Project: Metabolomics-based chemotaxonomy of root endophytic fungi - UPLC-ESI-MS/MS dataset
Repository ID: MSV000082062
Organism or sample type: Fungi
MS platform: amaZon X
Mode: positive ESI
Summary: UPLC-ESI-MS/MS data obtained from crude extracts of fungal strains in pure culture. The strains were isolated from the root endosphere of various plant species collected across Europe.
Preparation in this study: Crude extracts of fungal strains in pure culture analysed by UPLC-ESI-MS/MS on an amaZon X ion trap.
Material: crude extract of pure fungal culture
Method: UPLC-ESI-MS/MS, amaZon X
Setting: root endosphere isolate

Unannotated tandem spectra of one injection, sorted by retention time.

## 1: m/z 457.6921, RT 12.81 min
DOMINANT (60-100%): 366.3871
MAJOR (25-60%): 367.3859
MINOR (5-25%): 438.2570,212.1855
TRACE (0-5%): 440.3131,439.2097,413.1855,399.2289,256.0827,242.1288

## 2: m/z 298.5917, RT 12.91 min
DOMINANT (60-100%): 279.1777,173.1837
MAJOR (25-60%): 281.2742,280.1683,278.9289,255.2165,241.1395,223.0350,201.1589,187.0349

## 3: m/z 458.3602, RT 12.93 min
DOMINANT (60-100%): 366.4484
MAJOR (25-60%): 439.2480,438.3392,367.4000,212.2371
MINOR (5-25%): 441.2939,440.2777,413.2877,315.2484,189.2011

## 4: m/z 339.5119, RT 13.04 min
DOMINANT (60-100%): 321.2922
MAJOR (25-60%): 303.3283
MINOR (5-25%): 322.2650,304.2984,269.2180,255.2354,241.2046,227.1614,213.1673
TRACE (0-5%): 209.1395

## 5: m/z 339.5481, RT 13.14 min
DOMINANT (60-100%): 321.3137
MAJOR (25-60%): 303.2862
MINOR (5-25%): 269.1665,255.2270,241.1635,223.2257,213.1433
TRACE (0-5%): 322.2236,227.1905,163.2083

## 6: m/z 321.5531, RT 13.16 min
DOMINANT (60-100%): 303.2384
MAJOR (25-60%): 179.1044
MINOR (5-25%): 304.2867,265.1901,261.1121,207.1138,205.1493,149.1545,137.1420,121.0927

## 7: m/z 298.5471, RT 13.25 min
DOMINANT (60-100%): 199.1360
MAJOR (25-60%): 279.1541,256.3187,255.1179,241.1885,226.8670,213.1198,171.0384,159.0841
MINOR (5-25%): 225.2096

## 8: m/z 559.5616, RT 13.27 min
DOMINANT (60-100%): 439.3291
MINOR (5-25%): 480.2950,479.2632,455.3699,440.3063
TRACE (0-5%): 441.3894,435.2890,395.2240,379.3074,347.1859

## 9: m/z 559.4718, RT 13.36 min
DOMINANT (60-100%): 439.3204
MINOR (5-25%): 479.3449,440.3253
TRACE (0-5%): 543.2049,541.2347,540.3064,480.3864,455.3403,391.2287,239.1034

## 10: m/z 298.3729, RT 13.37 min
DOMINANT (60-100%): 239.1427,225.0469,210.1759,148.1827
MAJOR (25-60%): 241.1571,211.1165,135.1106,134.1595,131.1113,106.0372

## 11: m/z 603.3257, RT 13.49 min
DOMINANT (60-100%): 483.3621
MAJOR (25-60%): 601.3907,484.3790
MINOR (5-25%): 586.3231,585.2732,524.3643,523.3123
TRACE (0-5%): 584.3829,583.3436,331.1693

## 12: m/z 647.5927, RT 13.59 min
DOMINANT (60-100%): 527.3708
MAJOR (25-60%): 528.3667
MINOR (5-25%): 630.3471,629.3176,591.3546,567.3253,441.2696,385.2334
TRACE (0-5%): 613.3590,601.2910

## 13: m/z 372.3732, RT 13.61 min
DOMINANT (60-100%): 356.0832,353.3293,313.0750,301.2048,202.1155,110.0651
MAJOR (25-60%): 354.1865,325.3847,268.2999,244.2748

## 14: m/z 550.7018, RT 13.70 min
DOMINANT (60-100%): 294.2319
MINOR (5-25%): 532.4879,419.3451,300.3378,295.2737,282.2523
TRACE (0-5%): 533.5533,370.2139,301.2093,296.2408

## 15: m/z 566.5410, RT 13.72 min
DOMINANT (60-100%): 387.2050
MAJOR (25-60%): 551.3484,388.1883,387.6761,341.2986
MINOR (5-25%): 519.2648,357.1485,342.2192,313.2994,312.8695

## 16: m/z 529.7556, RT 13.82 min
DOMINANT (60-100%): 511.2182,492.3666,485.4794,485.1961,462.0219,419.3655,415.2932,402.3030,332.0225,290.8973

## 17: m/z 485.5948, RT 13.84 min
DOMINANT (60-100%): 255.0931
MINOR (5-25%): 467.2656,466.1914,442.9595,441.2532,429.3433,352.1469,339.0843,256.0541,155.0733

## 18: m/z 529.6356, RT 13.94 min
DOMINANT (60-100%): 512.2831,360.2956
MAJOR (25-60%): 513.4292,511.3716,511.1354,485.1711,483.3027,417.2636,359.1932,219.1019

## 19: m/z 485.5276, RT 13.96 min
DOMINANT (60-100%): 467.3018,466.3170,441.2314,440.3030,397.2183,305.0752
MAJOR (25-60%): 466.0366,425.2821,421.3535,340.2599

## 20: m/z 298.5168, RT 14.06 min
DOMINANT (60-100%): 279.3279
MAJOR (25-60%): 279.0624,261.1765,253.1472,240.9576,161.1082,159.1809
MINOR (5-25%): 209.1772,157.0237,139.0631

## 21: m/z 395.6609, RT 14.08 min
DOMINANT (60-100%): 377.2667,311.2081
MAJOR (25-60%): 293.1525,269.1556
MINOR (5-25%): 378.2994,354.3554,307.2259,251.1911,227.1511,185.0829

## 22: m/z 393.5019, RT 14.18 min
DOMINANT (60-100%): 281.1370,148.9960
MAJOR (25-60%): 279.0999
MINOR (5-25%): 282.0803,280.1342,278.7249,260.9634,260.3238,167.0120,113.1520

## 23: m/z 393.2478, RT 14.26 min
DOMINANT (60-100%): 149.0046
MAJOR (25-60%): 281.1138,279.1474,167.0048
MINOR (5-25%): 280.0562,278.7252,261.1132,259.9638,150.0188,113.0402

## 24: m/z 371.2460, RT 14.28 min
DOMINANT (60-100%): 259.1500,147.0329,129.0731
MAJOR (25-60%): 240.9825,111.0817
MINOR (5-25%): 351.9736,325.3968,240.1205,129.9730,110.1154

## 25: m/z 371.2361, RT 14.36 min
DOMINANT (60-100%): 324.3131
MAJOR (25-60%): 369.3653,325.3315,259.0513,129.0325
MINOR (5-25%): 353.1136,261.1475,240.7655,147.0302,111.0448

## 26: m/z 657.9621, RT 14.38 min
DOMINANT (60-100%): 639.3953
MAJOR (25-60%): 640.4009,321.1374
MINOR (5-25%): 641.4144,638.2006,621.3861,375.2097,341.2323
TRACE (0-5%): 569.3551,377.1031

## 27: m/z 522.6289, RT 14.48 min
DOMINANT (60-100%): 298.3327,270.3118
MINOR (5-25%): 505.2807,479.3009,477.3265,275.1177,271.2668,268.2592
TRACE (0-5%): 452.3362,391.1712

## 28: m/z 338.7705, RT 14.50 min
DOMINANT (60-100%): 321.2781,303.3048
MINOR (5-25%): 322.1945,319.1996,304.1582,279.0807,191.1298,185.0675,163.1050,125.1383

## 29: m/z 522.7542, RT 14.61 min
DOMINANT (60-100%): 465.3370,298.3627
MAJOR (25-60%): 505.3900,299.3290,297.1265,271.3053
MINOR (5-25%): 504.3568,503.3389,477.2390,461.2902

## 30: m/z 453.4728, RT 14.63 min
DOMINANT (60-100%): 435.3626,407.3189
MAJOR (25-60%): 437.2897,436.3268,435.0236,434.2982,408.2741,312.3472,239.1067
MINOR (5-25%): 197.1070

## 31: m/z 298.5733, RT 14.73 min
DOMINANT (60-100%): 279.2489,197.1155
MAJOR (25-60%): 283.0845,280.9595,268.2957
MINOR (5-25%): 262.1449,254.9275,240.2095,220.0527,203.1154

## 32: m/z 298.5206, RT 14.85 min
DOMINANT (60-100%): 263.1564,241.3029
MAJOR (25-60%): 268.2499,256.8656,254.2368,224.9592,201.1468
MINOR (5-25%): 282.2405,236.7713,181.1579

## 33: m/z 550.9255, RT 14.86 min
DOMINANT (60-100%): 535.3047,298.3467
MAJOR (25-60%): 299.3060
MINOR (5-25%): 505.3404,425.1508,378.0891,341.0746,261.1416
TRACE (0-5%): 489.3933,403.2411

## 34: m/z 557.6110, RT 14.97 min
DOMINANT (60-100%): 539.2999,371.1765
MAJOR (25-60%): 541.3416,540.3944,538.4530,501.3844,372.2317,353.1103
MINOR (5-25%): 496.2762,177.1118

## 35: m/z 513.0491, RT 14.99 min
DOMINANT (60-100%): 495.2664,477.3567,255.1219
MAJOR (25-60%): 496.4089,466.3155,443.3020,327.1443
MINOR (5-25%): 493.3624,478.2647,256.1627

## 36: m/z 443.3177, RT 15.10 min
DOMINANT (60-100%): 425.2361,424.3755,423.3053,399.2561,385.2887,355.2285,353.3321,314.9917,261.1188
MAJOR (25-60%): 161.0941

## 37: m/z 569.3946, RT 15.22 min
DOMINANT (60-100%): 313.1718
MAJOR (25-60%): 255.1391
MINOR (5-25%): 554.4111,553.4205,535.3459,513.1721,371.1528,314.1434,312.2620,271.0931

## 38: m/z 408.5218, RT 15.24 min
DOMINANT (60-100%): 390.3348,366.2422,363.2472,350.2824
MAJOR (25-60%): 391.3585,380.2319,367.3224,364.3085,351.2296,321.1963

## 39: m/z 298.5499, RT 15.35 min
DOMINANT (60-100%): 279.1906,270.2406
MAJOR (25-60%): 282.2724,280.2404,255.2404,251.0843,237.1157,186.0535
MINOR (5-25%): 253.2083,111.0211

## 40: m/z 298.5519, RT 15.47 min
DOMINANT (60-100%): 268.2138,263.3035,109.1468
MAJOR (25-60%): 264.1770,215.2430
MINOR (5-25%): 280.2382,100.0787

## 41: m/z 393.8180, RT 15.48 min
DOMINANT (60-100%): 268.1581
MAJOR (25-60%): 269.1486
MINOR (5-25%): 335.2246,291.1648,270.1379,267.1315,251.1233,211.1364,199.0913,134.1389

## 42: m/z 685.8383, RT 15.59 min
DOMINANT (60-100%): 683.5004,616.6140,597.3967,447.2093,405.1135
MAJOR (25-60%): 616.3372,515.2720,448.9904,445.2769,400.1466

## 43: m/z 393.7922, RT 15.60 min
DOMINANT (60-100%): 268.1316
MAJOR (25-60%): 269.1426
MINOR (5-25%): 377.2564,375.2633,335.2037,309.1985,267.1266,251.1104,211.0821,134.1192

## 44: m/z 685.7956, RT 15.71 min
DOMINANT (60-100%): 429.1740
MAJOR (25-60%): 683.5139,683.2538,640.3263,615.4399,611.4208,597.2823,515.4597,430.2392,371.1693

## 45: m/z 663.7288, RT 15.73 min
DOMINANT (60-100%): 607.2914,551.2823
MAJOR (25-60%): 552.2644,495.2259
MINOR (5-25%): 608.2727,553.3040,543.3506,496.2103
TRACE (0-5%): 497.3231,489.2821

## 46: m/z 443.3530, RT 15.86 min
DOMINANT (60-100%): 426.3112,385.2805,311.1738,261.0448,247.1446
MAJOR (25-60%): 425.2933,424.3149,399.1102,383.4187,273.1569

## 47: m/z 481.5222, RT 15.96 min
DOMINANT (60-100%): 355.1927
MINOR (5-25%): 357.2127,356.1939,325.1740
TRACE (0-5%): 463.2632,462.2812,453.2726,437.2458,399.1453,326.1567

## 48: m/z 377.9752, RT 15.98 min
DOMINANT (60-100%): 293.1819,253.1146,171.0988,159.1179
MAJOR (25-60%): 309.1663,295.2457,251.1024,239.1625,197.0906,157.1466

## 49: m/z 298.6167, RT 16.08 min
DOMINANT (60-100%): 279.9908,251.0541,219.0220
MAJOR (25-60%): 268.1150,128.0790

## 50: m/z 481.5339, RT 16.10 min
DOMINANT (60-100%): 355.1751
MAJOR (25-60%): 465.2742,463.3474,462.3925,435.2187,356.2015,283.1146
MINOR (5-25%): 464.8898,464.3644,325.1164

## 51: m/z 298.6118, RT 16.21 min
DOMINANT (60-100%): 268.2562,254.1488
MAJOR (25-60%): 271.0844,253.1349,195.0532
MINOR (5-25%): 279.1148,236.1765,186.1771,130.1744,102.0694

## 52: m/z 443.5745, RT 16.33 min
DOMINANT (60-100%): 399.1672,385.2665,261.1072
MAJOR (25-60%): 427.2508,426.1622,424.2311,397.1381,387.2343
MINOR (5-25%): 425.3604,311.2035

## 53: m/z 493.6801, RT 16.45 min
DOMINANT (60-100%): 381.2195
MINOR (5-25%): 382.2161,269.1060
TRACE (0-5%): 477.3670,405.9908,383.1488,336.0219,270.1300,243.0575,223.0361

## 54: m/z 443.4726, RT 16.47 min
DOMINANT (60-100%): 399.1419,385.2602,261.0710
MAJOR (25-60%): 427.1910,397.1974,396.1230,158.9893
MINOR (5-25%): 383.1924,376.1780,347.2720

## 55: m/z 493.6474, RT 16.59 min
DOMINANT (60-100%): 381.2547
MAJOR (25-60%): 475.3837
MINOR (5-25%): 477.2437,476.3076,447.3023,382.2529,269.0826,261.1610,243.0769,239.1743

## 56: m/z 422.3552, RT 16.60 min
DOMINANT (60-100%): 336.2509
MAJOR (25-60%): 337.2524,134.0904
MINOR (5-25%): 377.1982,350.2884,338.2372,322.1989,321.0394,296.2192,148.0890

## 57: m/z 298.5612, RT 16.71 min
DOMINANT (60-100%): 271.2719,270.2324,268.1467
MINOR (5-25%): 253.9904,252.7713

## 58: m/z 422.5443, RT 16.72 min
DOMINANT (60-100%): 336.2464
MAJOR (25-60%): 337.2350,134.1308
MINOR (5-25%): 351.2513,350.2689,338.2769,322.2372,296.2549,148.0996
TRACE (0-5%): 323.2651

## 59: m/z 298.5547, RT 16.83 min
DOMINANT (60-100%): 151.0218
MAJOR (25-60%): 280.2083,270.3343,265.9279,229.0500,152.8112
MINOR (5-25%): 252.8800,251.3034,158.1763
TRACE (0-5%): 186.0804

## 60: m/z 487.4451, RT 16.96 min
DOMINANT (60-100%): 485.3697,305.1060
MAJOR (25-60%): 471.2202,469.3289,367.2840
MINOR (5-25%): 468.3177,440.3519,429.2085,426.3326,264.0859

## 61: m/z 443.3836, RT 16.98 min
DOMINANT (60-100%): 385.2066,261.1378
MAJOR (25-60%): 441.3000,427.2866,425.2509,424.2803,423.2542,399.1807,325.3277,311.2069

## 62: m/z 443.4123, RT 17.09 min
DOMINANT (60-100%): 399.1829
MAJOR (25-60%): 441.3457,427.2883,426.3549,423.2759,397.2910,385.2125,383.1862,261.0953,161.1671

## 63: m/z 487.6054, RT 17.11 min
DOMINANT (60-100%): 471.3480,429.3080,305.1281
MAJOR (25-60%): 485.3072,470.2784,442.1627,431.2781,359.0596,315.0922,264.1154

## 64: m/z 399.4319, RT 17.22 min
DOMINANT (60-100%): 311.2382,299.1158,199.0167,147.0363
MAJOR (25-60%): 382.1447,341.2330,327.1428,300.1534,283.2322,217.1067

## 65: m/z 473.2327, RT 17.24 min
DOMINANT (60-100%): 471.4021,415.2404
MAJOR (25-60%): 412.2297,315.1516,305.1146,264.2169
MINOR (5-25%): 427.3189,416.1749,397.2582,387.2377

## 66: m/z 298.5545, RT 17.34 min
DOMINANT (60-100%): 239.0846,233.2404,197.0839,178.1154,133.0531
MAJOR (25-60%): 270.3340
MINOR (5-25%): 186.2042
TRACE (0-5%): 250.7617

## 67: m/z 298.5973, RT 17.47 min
DOMINANT (60-100%): 270.3345,107.0532
MAJOR (25-60%): 268.2094,245.2096,238.2404,224.9904
MINOR (5-25%): 282.2705,253.1684,252.7398,199.0834

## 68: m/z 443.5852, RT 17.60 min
DOMINANT (60-100%): 385.2557,261.1271
MAJOR (25-60%): 427.1850,400.3638,399.2553,398.9742,397.2027,371.2474,255.1042,201.1658

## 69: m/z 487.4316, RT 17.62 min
DOMINANT (60-100%): 429.2705,305.1533,264.0788
MAJOR (25-60%): 485.4193,471.2885,470.3247,468.2614,467.3058,442.3684,441.2398

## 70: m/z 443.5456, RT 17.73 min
DOMINANT (60-100%): 424.3832,401.0853,399.2591,398.9350,397.2501,311.1829,278.8574,261.0992
MAJOR (25-60%): 426.3741,287.2220

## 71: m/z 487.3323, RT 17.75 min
DOMINANT (60-100%): 485.2805,429.3779,429.1514,305.0787
MAJOR (25-60%): 469.1245,468.2971,464.1295,445.1639,435.3062,367.1497

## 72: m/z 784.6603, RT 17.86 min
DOMINANT (60-100%): 778.5662
MAJOR (25-60%): 780.4919,779.5342
MINOR (5-25%): 763.9160,735.5390,723.5081,721.4674,598.4097,597.3596,504.3479

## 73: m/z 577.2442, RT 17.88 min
DOMINANT (60-100%): 575.3348
MAJOR (25-60%): 558.5480
MINOR (5-25%): 568.2639,559.3751,557.6350,531.2617,300.1480,295.2585,276.2908,265.2424

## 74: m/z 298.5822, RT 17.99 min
DOMINANT (60-100%): 280.1110
MAJOR (25-60%): 285.1474,280.8678,266.8655,257.0091,252.2716,243.1157
MINOR (5-25%): 279.1382,263.0244,261.2751

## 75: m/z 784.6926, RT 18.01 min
DOMINANT (60-100%): 779.5396,778.4938
MAJOR (25-60%): 780.5449
MINOR (5-25%): 781.4771,778.6728,764.4401,738.3710,722.4144,721.4573,598.4943

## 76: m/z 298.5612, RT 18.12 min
DOMINANT (60-100%): 279.1486
MAJOR (25-60%): 282.2406,280.1649,263.1652,261.0531,224.9906,200.0001,183.0367,170.8691,151.1158

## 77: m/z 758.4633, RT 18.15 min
DOMINANT (60-100%): 738.5537
MAJOR (25-60%): 739.5120
MINOR (5-25%): 740.5161,738.0522,577.4937,576.4636
TRACE (0-5%): 755.5545,664.5136,620.3992,594.9821

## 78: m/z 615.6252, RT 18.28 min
DOMINANT (60-100%): 597.4725
MAJOR (25-60%): 598.4800,523.3878
MINOR (5-25%): 596.3193,571.2296,536.1428,524.3751,503.2848,491.2173,261.3030

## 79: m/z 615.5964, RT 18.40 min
DOMINANT (60-100%): 597.4023,553.6671
MAJOR (25-60%): 598.4269,596.3270,593.0101,586.5526,554.6982,550.1364,534.3595,531.2742

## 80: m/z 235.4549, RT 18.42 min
DOMINANT (60-100%): 159.0809
MAJOR (25-60%): 217.0402,203.0950,191.1489,189.0714,185.0598,175.0953,157.0920,147.0862
MINOR (5-25%): 193.0456

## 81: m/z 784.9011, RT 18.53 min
DOMINANT (60-100%): 755.7724
MAJOR (25-60%): 767.3718,766.6981,765.4321,764.7452,756.3306,738.3957,738.0709,737.6725,736.8461

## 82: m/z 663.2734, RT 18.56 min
DOMINANT (60-100%): 543.3579
MAJOR (25-60%): 607.2759,551.2313
MINOR (5-25%): 617.6372,608.2911,607.4156,552.2666,544.2487,496.2130,495.2230

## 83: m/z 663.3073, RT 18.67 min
DOMINANT (60-100%): 607.2867,551.2499,543.3510
MAJOR (25-60%): 608.2828,552.2595,544.3433
MINOR (5-25%): 647.3873,643.7899,603.5750,495.2617

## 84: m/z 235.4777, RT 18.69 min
DOMINANT (60-100%): 189.1137,159.1172
MAJOR (25-60%): 216.9839,203.0807,191.1220,185.0986,175.1413,157.0197,147.1381
MINOR (5-25%): 217.9172

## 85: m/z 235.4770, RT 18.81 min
DOMINANT (60-100%): 189.0869,159.1030
MAJOR (25-60%): 203.0624,193.0892,191.1171,185.0759,176.1780,175.1385,161.0699,157.1043

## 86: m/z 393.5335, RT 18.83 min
DOMINANT (60-100%): 268.1251
MAJOR (25-60%): 335.1031,269.1346
MINOR (5-25%): 385.7808,376.2971,334.1830,281.2060,267.1481,251.1502,199.0748

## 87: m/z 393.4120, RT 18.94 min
DOMINANT (60-100%): 268.1514
MAJOR (25-60%): 376.2684,335.0875,269.1714
MINOR (5-25%): 375.1955,334.0836,281.2268,268.9660,251.1057,199.0760

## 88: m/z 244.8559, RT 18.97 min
DOMINANT (60-100%): 172.9801
MAJOR (25-60%): 186.1694
MINOR (5-25%): 225.0079,215.0471,209.9909,201.9204,186.7728,174.0228,171.0145,120.1530

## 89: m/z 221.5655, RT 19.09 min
DOMINANT (60-100%): 202.8777,111.0356
MAJOR (25-60%): 203.8945,180.1158
MINOR (5-25%): 219.7970,201.8017,191.8959,122.1145

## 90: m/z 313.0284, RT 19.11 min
DOMINANT (60-100%): 294.0251,258.1739,257.2096
MAJOR (25-60%): 296.0854,295.0256,154.9907,147.0530,123.0217,111.1315,109.1328

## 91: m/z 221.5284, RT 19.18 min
DOMINANT (60-100%): 204.9896,203.1472,201.8583,199.9610,179.1191,178.1156
MAJOR (25-60%): 203.9005,198.8915,191.0000
MINOR (5-25%): 123.0215

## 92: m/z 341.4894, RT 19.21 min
DOMINANT (60-100%): 322.2141,233.9698,197.0343,117.1372
MAJOR (25-60%): 314.1780,299.0843,297.2406,286.2952,285.0910,163.1022

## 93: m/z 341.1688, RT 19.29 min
DOMINANT (60-100%): 322.1846,109.0892
MAJOR (25-60%): 321.1650,283.1401,280.1497,277.1650,268.9968,265.2333,236.9590,135.0314

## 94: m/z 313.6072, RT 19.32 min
DOMINANT (60-100%): 257.2182,239.2163
MAJOR (25-60%): 304.2406,285.2744,277.9597,258.1782,256.0218,150.1781,112.9052
MINOR (5-25%): 137.1339
